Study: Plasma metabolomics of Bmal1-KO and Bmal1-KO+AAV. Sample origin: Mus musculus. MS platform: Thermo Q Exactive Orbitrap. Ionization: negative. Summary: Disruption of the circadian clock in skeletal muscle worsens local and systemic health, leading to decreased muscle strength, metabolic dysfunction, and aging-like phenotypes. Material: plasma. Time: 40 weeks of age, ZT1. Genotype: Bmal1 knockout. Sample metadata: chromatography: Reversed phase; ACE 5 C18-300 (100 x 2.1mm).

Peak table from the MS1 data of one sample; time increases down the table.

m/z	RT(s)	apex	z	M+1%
345.243	864	3.0e5	1	25
580.361	864	2.3e5	1	33
480.309	865	4.5e5	1	28
235.170	865	1.6e5	1	19
269.212	865	2.0e5	1	16
299.259	866	1.1e5	1	22
377.269	870	1.4e5	1	26
800.544	871	6.9e5	1	47
506.324	871	1.2e5	1	28
299.259	873	2.7e5	1	20
347.259	875	2.4e5	1	24
548.296	877	3.4e5	1	28
397.259	877	2.3e5	1	26
636.348	880	4.1e5	1	29
558.333	880	1.1e5	1	27
295.227	880	2.2e5	1	21
339.199	881	5.9e5	1	22
299.259	881	1.3e5	1	21
506.324	883	2.3e5	1	30
594.377	886	3.1e5	1	34
231.931	886	1.0e5	-	-
205.159	887	2.3e5	1	14
736.518	887	1.8e5	-	-
157.087	887	1.1e5	1	10
297.243	887	1.1e5	1	19
159.102	887	9.7e4	1	10
190.928	887	8.0e5	-	-
134.865	887	1.6e5	-	-
102.948	888	1.2e5	-	-
559.338	890	1.4e5	-	-
466.329	891	3.4e5	1	27
714.289	891	9.9e4	-	-
508.334	891	6.4e5	1	31
558.333	891	4.3e5	-	-
560.329	891	1.7e5	1	33
249.185	894	1.3e5	1	19
704.333	894	1.0e5	1	34
239.059	895	2.4e5	-	-
347.186	896	1.4e5	1	24
373.258	896	1.0e5	1	23
132.868	897	1.7e5	-	-
662.364	897	1.4e5	1	34
447.275	901	3.7e5	1	30
275.201	902	1.4e5	1	22
297.243	903	1.7e5	1	24
325.217	903	1.2e5	1	25
249.149	904	5.3e5	1	15
263.165	905	2.1e5	1	16
180.973	905	1.4e5	-	-
423.275	908	4.4e5	1	27
297.243	911	1.9e5	1	19
620.392	912	1.1e5	1	36
271.227	912	2.3e5	1	19
389.246	914	6.6e5	1	23
75.008	914	1.2e5	-	-
187.134	914	9.5e4	-	-
746.511	914	2.7e5	-	-
187.097	914	9.9e4	-	-
269.212	914	1.0e5	1	17
824.543	914	1.4e5	-	-
747.512	915	1.3e5	1	27
554.382	915	1.3e5	1	33
361.202	916	1.2e5	1	21
449.290	917	1.1e5	1	32
367.227	918	1.4e5	1	28
250.144	920	5.6e5	1	16
489.277	921	7.0e5	1	31
871.549	921	1.0e5	-	-
405.300	922	1.0e5	1	29
399.274	924	3.7e5	1	24
369.204	925	3.5e5	1	22
325.217	926	1.7e5	1	24
870.546	928	1.9e5	-	-
745.549	932	1.3e5	-	-
423.147	933	1.1e5	-	-
345.204	934	7.3e5	1	21
829.577	937	3.9e5	-	-
894.546	945	1.4e5	-	-
313.078	945	1.1e5	1	26
239.059	946	2.5e5	-	-
473.282	949	1.8e5	1	30
463.207	949	1.2e5	1	25
655.472	950	1.4e5	1	51
473.163	950	9.7e4	-	-
677.454	950	2.2e5	1	49
283.243	950	1.1e5	-	-
295.188	953	1.2e5	1	20
227.201	953	1.0e5	1	17
375.274	955	2.4e5	1	21
303.232	956	4.4e5	1	20
321.204	961	4.0e5	1	20
253.217	962	6.5e5	1	18
659.524	963	2.8e5	1	47
391.261	964	2.1e5	-	-
607.471	964	1.1e5	1	47
629.454	964	3.1e5	1	42
349.238	964	1.5e5	1	24
439.207	964	1.1e5	1	30
449.162	964	9.8e4	1	29
854.590	970	4.2e5	1	50
